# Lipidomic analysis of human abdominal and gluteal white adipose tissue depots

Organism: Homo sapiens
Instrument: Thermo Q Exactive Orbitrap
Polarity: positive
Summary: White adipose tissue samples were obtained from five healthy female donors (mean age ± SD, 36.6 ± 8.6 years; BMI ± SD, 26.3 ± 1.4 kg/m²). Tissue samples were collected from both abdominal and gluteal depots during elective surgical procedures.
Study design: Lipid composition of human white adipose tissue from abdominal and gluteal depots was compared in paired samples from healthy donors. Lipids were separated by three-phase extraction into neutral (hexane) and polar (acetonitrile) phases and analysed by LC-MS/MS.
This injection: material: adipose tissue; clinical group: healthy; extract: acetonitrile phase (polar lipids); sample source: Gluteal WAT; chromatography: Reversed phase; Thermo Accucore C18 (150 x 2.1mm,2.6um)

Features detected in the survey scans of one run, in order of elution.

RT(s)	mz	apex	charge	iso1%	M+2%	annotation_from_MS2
648	701.411	1.1e7	1	47	16
648	723.511	5.0e6	-	-	-
648	812.542	4.6e6	1	48	12
648	694.497	4.5e6	1	48	14
648	780.591	3.6e6	1	51	-	C45H82NO7P [M+H]+
648	726.464	1.8e6	1	47	14
648	674.513	1.8e6	1	47	11
648	834.523	1.4e6	1	63	28
648	736.545	8.9e5	-	-	-
648	737.547	6.8e5	-	-	-
651	610.185	5.6e6	1	54	37
651	835.605	1.3e6	-	-	-
653	770.606	2.6e7	1	47	10
659	726.540	8.5e6	1	45	12	C41H76NO7P [M+H]+
661	744.591	2.8e7	1	45	11
661	836.617	3.7e6	1	49	21
661	748.525	1.2e6	1	46	-
661	858.599	6.0e5	1	50	-
664	700.529	2.8e7	1	44	11	C39H75NO7P+
664	722.511	4.2e6	-	-	-
664	744.496	1.3e6	1	45	-
664	778.572	9.5e5	1	52	-
667	756.592	5.0e6	1	45	-	C43H83NO7P+
667	730.575	1.0e6	1	57	-
667	824.557	9.0e5	1	52	25
669	760.587	3.7e8	1	47	12	C42H82NO8P [M+H]+
669	782.568	5.7e7	1	46	-	C42H82NNaO8P+
669	850.555	7.7e6	1	45	12
669	738.545	4.5e6	1	49	-	C42H77NO7P+
669	783.069	3.9e6	1	22	14
669	798.541	3.2e6	1	47	18
669	795.573	2.1e6	2	91	-
669	867.546	1.6e6	1	41	11
669	918.542	9.1e5	1	46	-
669	840.526	8.0e5	-	-	-
672	796.620	2.7e6	1	59	11
672	807.575	1.8e6	2	94	-
672	771.575	1.3e6	2	117	-
672	704.558	8.5e5	1	50	-
672	841.529	7.2e5	1	53	27
675	734.571	9.3e7	1	44	11
675	810.601	9.2e7	1	52	19	C46H84NO8P [M+H]+
675	832.583	1.3e7	1	49	18
675	770.061	1.6e6	1	20	-
675	900.571	1.5e6	1	57	19
675	848.558	7.8e5	1	60	-
675	783.636	5.9e5	1	49	-
678	756.554	1.2e7	1	44	-
678	537.396	8.0e6	1	34	4
678	532.441	5.5e6	1	35	5
678	752.560	2.4e6	1	39	-	C43H79NO7P+
678	515.414	2.0e6	-	-	-
678	824.537	1.5e6	1	50	-
678	553.370	1.5e6	1	36	-
678	560.472	1.5e6	1	41	-
678	794.568	1.1e6	2	59	-
678	809.651	7.4e5	1	76	-
680	560.502	1.6e6	1	32	-
680	538.521	1.5e6	1	46	-
680	748.527	1.1e6	1	47	-
683	731.608	1.5e7	1	44	10	SM 36:1;O2, C41H83N2O6P [M+H]+
683	744.555	5.3e6	1	45	30
683	753.589	1.8e6	1	49	12	C41H83N2NaO6P+
686	714.545	1.6e6	1	43	-	C40H77NO7P+
686	782.603	7.8e5	1	44	-
688	718.540	8.4e6	1	44	12	C39H77NO8P+
688	757.624	5.8e6	1	46	11	C43H86N2O6P+
688	740.522	1.4e6	1	42	-
691	786.602	1.8e8	1	49	14	C44H85NO8P+
691	808.583	3.3e7	1	49	-
691	876.571	3.5e6	1	54	13
691	824.559	1.7e6	1	56	21
691	809.084	1.4e6	1	25	-
691	779.606	1.0e6	1	51	-	C43H85N2O6P [M+Na]+
691	893.563	7.9e5	1	51	-
691	797.589	6.7e5	2	66	-
694	768.556	2.8e7	1	48	14
694	790.535	3.8e6	1	50	14
694	812.518	1.3e6	1	50	15
697	748.587	3.3e6	1	49	12	C41H82NO8P [M+H]+
704	752.560	4.3e6	1	45	-
704	774.545	7.3e5	1	45	-
707	744.557	1.1e7	1	45	-	C41H78NO8P [M+H]+
707	766.537	1.8e6	1	45	-
707	776.560	1.5e6	1	51	-	C45H79NO7P+
707	848.273	7.8e5	1	80	73
707	788.519	7.0e5	1	42	-
710	844.607	6.2e5	1	58	-
712	812.617	1.3e7	1	50	13	C46H87NO8P+
712	834.599	1.4e6	1	52	-
715	744.591	3.8e7	1	47	-
715	537.537	9.0e6	1	37	7
715	684.205	8.7e6	1	65	49
715	794.607	7.4e6	1	51	-	PC O-38:5, C46H84NO7P [M+H]+
715	559.519	4.9e6	1	38	7
715	766.574	4.7e6	1	47	-
715	582.595	1.7e6	1	35	8
715	816.591	7.0e5	1	56	-
718	774.602	4.3e6	1	48	13
718	429.241	6.8e5	-	-	-
